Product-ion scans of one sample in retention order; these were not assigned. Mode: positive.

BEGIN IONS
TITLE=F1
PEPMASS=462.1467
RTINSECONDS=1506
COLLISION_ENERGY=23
350.9125 100
55.9598 97
74.8966 89
83.9509 81
END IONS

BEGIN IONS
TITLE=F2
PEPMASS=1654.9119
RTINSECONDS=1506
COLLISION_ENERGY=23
1205.8170 100
907.8511 93
1473.3961 93
177.2968 92
1414.8129 91
295.9743 90
303.1126 89
182.0385 88
267.8339 83
587.5606 82
272.0276 81
259.7530 81
END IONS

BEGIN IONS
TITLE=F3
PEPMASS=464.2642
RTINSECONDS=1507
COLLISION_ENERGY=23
149.9501 100
98.9464 96
103.0376 95
59.9412 80
END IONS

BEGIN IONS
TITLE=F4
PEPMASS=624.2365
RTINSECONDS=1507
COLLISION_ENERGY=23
295.1035 100
595.8211 87
199.0278 84
349.0647 84
103.1065 83
259.0886 78
437.7324 77
347.0958 71
END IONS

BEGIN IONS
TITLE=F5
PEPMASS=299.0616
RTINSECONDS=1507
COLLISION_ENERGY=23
299.0616 100
166.8948 49
52.0738 45
128.1381 45
249.9611 44
END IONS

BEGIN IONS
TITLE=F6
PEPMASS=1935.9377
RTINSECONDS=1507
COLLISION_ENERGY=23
348.7112 100
1720.0033 89
1205.4093 88
758.4587 81
682.6439 79
229.0570 76
END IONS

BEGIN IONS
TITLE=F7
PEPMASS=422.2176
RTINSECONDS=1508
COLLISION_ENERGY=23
269.8440 100
244.1539 78
298.9177 72
259.7438 70
393.3213 70
END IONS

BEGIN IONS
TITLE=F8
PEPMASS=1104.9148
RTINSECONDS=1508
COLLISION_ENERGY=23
202.0658 100
731.1357 71
430.4151 66
176.1283 64
182.1944 61
178.1027 59
END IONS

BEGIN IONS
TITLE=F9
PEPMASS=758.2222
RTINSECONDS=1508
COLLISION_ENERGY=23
299.0618 100
429.0885 55
503.1072 50
355.0699 41
359.0289 36
415.0363 35
281.0509 21
239.0952 16
149.0452 12
341.0181 10
221.0842 9
167.0562 8
225.0437 7
758.2223 6
END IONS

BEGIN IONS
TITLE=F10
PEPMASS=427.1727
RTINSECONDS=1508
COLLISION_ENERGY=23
427.1722 100
66.5891 34
406.1337 31
391.5911 30
83.5427 29
72.8096 28
61.1994 27
57.4726 27
61.4762 26
52.4836 25
120.0895 25
END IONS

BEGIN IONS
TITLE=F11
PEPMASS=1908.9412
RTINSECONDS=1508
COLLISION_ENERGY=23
899.9012 100
844.5141 90
707.9920 89
161.6413 86
286.5154 84
191.4438 83
166.1539 82
163.1654 80
END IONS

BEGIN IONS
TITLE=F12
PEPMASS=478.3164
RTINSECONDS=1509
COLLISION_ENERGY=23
232.9154 100
156.0967 94
82.2545 94
119.3032 89
95.8031 86
73.2875 85
62.2296 85
84.4070 82
97.2753 82
80.2990 81
97.3195 80
65.3352 80
230.4644 80
102.3223 76
END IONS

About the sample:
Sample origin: Homo sapiens
Instrument: Thermo Orbitrap Exploris 240
Material: cultured fibroblast cells
Time: 24 hours post infection
Strain: HFF-hTERT fibroblasts
Treatment: mock infection
Run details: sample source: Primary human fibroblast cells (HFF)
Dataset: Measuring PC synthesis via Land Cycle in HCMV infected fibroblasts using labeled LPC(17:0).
